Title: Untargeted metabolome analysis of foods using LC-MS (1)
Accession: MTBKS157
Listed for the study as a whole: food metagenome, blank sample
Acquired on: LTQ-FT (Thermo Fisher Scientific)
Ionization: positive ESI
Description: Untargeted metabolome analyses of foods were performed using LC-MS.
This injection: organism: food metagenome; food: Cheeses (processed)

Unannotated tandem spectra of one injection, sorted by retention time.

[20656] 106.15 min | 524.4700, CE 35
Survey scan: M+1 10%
211.1458[100], 478.9741[82], 238.9770[54], 433.9982[35]
391.7909[29]

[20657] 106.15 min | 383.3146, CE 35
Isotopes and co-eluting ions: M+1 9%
341.7642[100], 369.2824[26], 363.3041[26], 378.2515[25]
239.2383[25], 276.0121[15], 324.8964[14], 292.8106[13]
342.8700[13], 243.1003[8], 374.1731[6]

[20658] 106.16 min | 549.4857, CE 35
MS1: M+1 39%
528.7346[100], 527.7316[57], 220.7755[46], 438.7606[45]
493.6818[43], 326.7749[43], 478.0224[40], 362.7980[40]
363.8995[35], 533.4359[31], 438.0910[29], 505.6003[19]
413.7328[16], 416.8688[15], 506.9787[14], 523.8759[13]

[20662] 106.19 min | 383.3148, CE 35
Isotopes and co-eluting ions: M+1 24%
341.8346[100], 362.3647[48], 340.7909[43], 353.3312[38]
211.0430[35], 284.0849[27], 136.9933[14], 365.8657[13]
362.9836[11], 359.9189[10], 234.9027[9]

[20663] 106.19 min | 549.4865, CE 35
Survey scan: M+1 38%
545.5161[100], 335.0071[29], 211.0657[25], 504.4764[19]
495.8347[14], 430.0154[12], 509.8065[12], 461.8818[9]
407.8907[9], 221.2401[7], 239.0275[7], 463.7086[7]

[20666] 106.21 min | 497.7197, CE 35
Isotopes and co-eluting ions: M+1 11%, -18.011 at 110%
483.4489[100], 467.3308[39], 355.4303[11], 469.4936[10]
488.2801[10], 463.4236[5], 289.7175[4]

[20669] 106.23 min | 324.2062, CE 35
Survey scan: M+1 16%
268.1404[100]

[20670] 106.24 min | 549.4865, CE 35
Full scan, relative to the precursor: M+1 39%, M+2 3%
490.8353[100], 538.6235[87], 477.4020[72], 478.0702[63]
519.6893[48], 542.2908[34], 505.7608[34], 439.2928[30]
530.7531[26], 508.3056[25], 540.1215[24], 528.7377[23]
342.3571[19], 179.1013[18], 289.8365[18], 265.2332[16]
460.8797[16], 514.8024[15], 489.7992[15], 524.5416[14]
239.2942[11], 547.2230[10], 523.6486[9]

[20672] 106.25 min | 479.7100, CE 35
435.0835[100], 389.8332[86], 435.9558[28], 466.5485[25]
458.9148[18], 407.8461[16], 464.3185[14], 443.2499[8]
378.1328[7], 390.9601[6], 309.1487[4], 319.1040[3]
359.8769[3], 457.2798[2], 436.8641[2]

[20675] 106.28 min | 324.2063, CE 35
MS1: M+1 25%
268.1154[100], 212.1071[5], 283.1120[2]

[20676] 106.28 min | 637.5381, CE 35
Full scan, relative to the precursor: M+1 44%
618.3511[100], 597.3380[64], 601.2504[58], 550.6158[57]
595.9213[56], 489.7898[45], 548.7396[43], 549.9256[39]
410.3477[27], 592.8290[27], 382.2207[21], 601.9715[20]
248.0467[14], 379.7711[11], 580.1164[10], 448.7682[8]

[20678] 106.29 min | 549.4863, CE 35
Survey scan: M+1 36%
429.7246[100], 521.1710[88], 437.2574[77], 438.3552[58]
526.2766[54], 210.9951[54], 489.8735[49], 293.3421[46]
308.1337[45], 486.7637[40], 237.2809[39], 516.0950[37]
508.0419[36], 477.7895[36], 324.7059[22], 506.5629[19]

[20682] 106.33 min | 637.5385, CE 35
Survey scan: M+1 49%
550.3283[100], 382.4294[49], 595.7135[45], 410.2662[40]
545.9350[34], 533.5327[26], 623.7225[19], 355.2989[16]
577.4250[13], 294.9379[8], 353.1967[8], 567.5389[8]

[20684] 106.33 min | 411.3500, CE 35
370.1048[100], 320.7316[97], 349.8968[38], 390.8254[27]
394.1840[26], 321.8266[20], 400.1765[12], 374.7224[12]
349.2476[11], 312.2470[11], 388.0216[8], 373.8543[8]
341.8992[7], 383.0475[7], 404.4855[6], 127.0533[6]
366.2628[5], 389.4417[5], 351.9829[5], 145.8776[4]
319.8485[4], 310.2729[3], 383.7943[3]

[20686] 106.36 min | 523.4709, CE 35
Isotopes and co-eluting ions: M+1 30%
478.8643[100], 497.4971[66], 486.8329[61], 459.0411[55]
495.1462[45], 486.1711[44], 479.7032[43], 238.9481[32]
498.8419[32], 416.8173[32], 466.7090[26], 509.3082[24]
482.7105[22], 433.9149[19], 427.6552[18], 507.7250[17]
500.3141[15], 496.4941[11], 477.8859[11], 214.9073[10]
406.8051[8], 210.8336[6], 504.9301[6]

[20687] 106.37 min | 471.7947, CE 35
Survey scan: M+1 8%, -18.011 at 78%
337.2705[100], 467.8019[60], 290.1987[37], 412.1869[36]
430.9301[33], 431.6806[27], 403.4068[11]

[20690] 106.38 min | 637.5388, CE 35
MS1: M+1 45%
534.1071[100], 411.6058[44], 566.9780[34], 410.5691[28]
592.7950[21]

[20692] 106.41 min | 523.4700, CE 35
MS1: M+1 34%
495.1377[100], 211.0190[58], 449.5262[45], 478.3715[24]

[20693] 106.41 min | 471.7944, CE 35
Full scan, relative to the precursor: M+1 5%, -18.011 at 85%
466.0301[100], 453.9485[62], 458.7161[62], 360.9482[53]
389.8855[25], 397.9709[23], 413.2300[20], 226.1087[20]
127.0483[19], 325.2682[19], 444.6962[17], 384.2481[17]
431.7785[16], 457.3559[15], 467.0090[14], 377.4402[8]
434.3114[8], 449.3201[7]

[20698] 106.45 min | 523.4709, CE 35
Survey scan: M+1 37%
478.9011[100], 211.0961[49], 239.1860[41], 494.9965[27]
434.9923[25], 450.0173[20], 365.0646[20], 419.0274[16]
496.5639[11]

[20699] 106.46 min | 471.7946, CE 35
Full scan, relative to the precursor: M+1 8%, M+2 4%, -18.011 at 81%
449.6913[100], 451.5461[83], 457.2564[82], 453.9909[68]
448.8831[43], 463.3870[38], 443.2175[27], 430.1163[27]
441.9551[24], 382.1984[16], 434.8000[8]

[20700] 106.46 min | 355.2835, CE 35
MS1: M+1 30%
211.1561[100], 349.8138[90], 341.8523[70], 297.1376[15]
148.9253[13], 337.9232[11], 311.7349[9], 183.1116[7]
137.1293[6]

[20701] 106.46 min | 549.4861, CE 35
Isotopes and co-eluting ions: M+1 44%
538.3671[100], 539.0069[67], 539.6227[63], 522.9804[41]
535.2014[40], 511.7495[38], 528.7760[37], 520.8746[35]
521.8041[30], 505.7160[29], 508.5027[25], 525.7756[21]
527.7643[20], 542.6054[20], 504.8000[18], 236.9650[13]
210.9970[13], 491.7538[12], 506.7945[12], 244.2321[9]
513.0620[8], 518.4666[6], 524.7950[6], 532.0005[5]
540.3671[5], 486.7296[4]

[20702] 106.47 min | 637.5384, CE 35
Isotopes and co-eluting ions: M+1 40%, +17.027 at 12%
549.4608[100], 591.4164[97], 593.6691[75], 409.3724[50]
355.3932[28], 626.9557[27], 584.9778[14], 547.8998[11]
531.8649[10]

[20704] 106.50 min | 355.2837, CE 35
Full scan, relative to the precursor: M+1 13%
334.3922[100], 341.7661[37], 308.9607[36], 137.0593[32]
337.0974[31], 314.3306[30], 271.1469[24], 267.2016[20]
139.1448[16], 346.3289[10], 124.8840[9]

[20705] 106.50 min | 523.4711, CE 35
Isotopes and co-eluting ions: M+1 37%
433.7987[100], 501.4802[90], 416.0369[60], 327.8286[46]
398.2186[42]

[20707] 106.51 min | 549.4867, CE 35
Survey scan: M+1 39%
528.7520[100], 511.4094[96], 527.2469[81], 520.9808[78]
538.3946[47], 536.3954[46], 509.9833[46], 452.4362[33]
447.2607[26], 278.2222[25], 540.8802[22], 504.8572[20]
412.7169[20], 530.8285[19], 490.4030[10], 405.9413[9]
509.0271[8]

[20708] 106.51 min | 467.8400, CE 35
408.8311[100], 450.1439[22], 381.4125[19], 452.3260[17]
426.2549[17], 363.8355[8], 275.2466[5]

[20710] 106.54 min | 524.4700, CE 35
479.8041[100], 510.2723[82], 482.6824[31], 451.1693[30]
506.2270[26], 500.8257[16], 498.4519[16], 507.0251[10]
237.9554[8]

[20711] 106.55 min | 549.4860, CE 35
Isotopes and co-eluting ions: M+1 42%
523.5154[100], 242.1204[85], 490.2237[74]

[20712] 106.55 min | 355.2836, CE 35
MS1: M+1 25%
211.0953[100], 341.9529[85], 326.8768[80], 323.1735[22]
350.0793[20], 122.9189[19], 333.2648[14], 311.9301[14]
327.8793[13], 340.7720[11], 309.0231[8], 279.9436[7]
269.1381[6]

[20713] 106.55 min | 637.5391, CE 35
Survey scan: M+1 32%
408.9833[100], 614.2233[48], 549.3709[48], 355.3862[46]
600.2937[46], 383.3438[33]

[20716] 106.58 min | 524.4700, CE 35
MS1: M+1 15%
449.9193[100], 435.8040[73], 515.5775[62], 479.8210[59]
486.1312[53], 463.1277[46], 500.5323[38], 451.0034[38]
486.7844[33], 481.0400[27], 496.3439[13], 445.2261[12]
210.8174[11], 483.7112[10]

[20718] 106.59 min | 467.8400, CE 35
408.9693[100], 430.3132[15], 364.1118[13], 426.3055[11]
454.3701[8], 440.0241[5], 452.1643[4], 423.2708[3]
437.7428[2]

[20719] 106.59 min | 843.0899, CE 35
826.3809[100], 783.9558[16], 456.6606[15], 713.7719[8]

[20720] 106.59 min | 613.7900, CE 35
524.7744[100], 523.7188[77], 576.7609[73], 555.1339[51]
552.9705[47], 585.4148[45], 604.3533[39], 483.0890[28]

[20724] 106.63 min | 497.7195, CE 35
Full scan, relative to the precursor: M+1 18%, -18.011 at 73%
460.2256[100], 477.4778[98], 457.9705[88], 363.9620[62]
461.3442[59], 475.5136[58], 424.0071[36], 440.1523[33]
465.7759[32], 451.7823[26], 410.1968[24], 479.7658[23]
425.7837[22], 474.2802[20], 353.0620[16], 423.0858[13]
487.3587[12]

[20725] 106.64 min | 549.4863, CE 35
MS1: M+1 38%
528.3417[100], 267.2479[73], 515.5313[65], 507.8072[52]
461.7275[28], 438.9735[21], 524.4618[18], 406.7974[17]

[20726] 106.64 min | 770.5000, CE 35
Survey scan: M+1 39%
725.1887[100], 528.2113[78], 523.6523[37], 384.3610[32]
734.3832[25]

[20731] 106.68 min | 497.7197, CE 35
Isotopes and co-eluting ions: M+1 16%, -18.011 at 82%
488.3773[100], 474.7959[51], 389.6525[47], 469.5334[29]
423.8419[28], 443.1577[24], 460.2940[20], 422.0221[16]
452.3244[13], 407.9355[9]
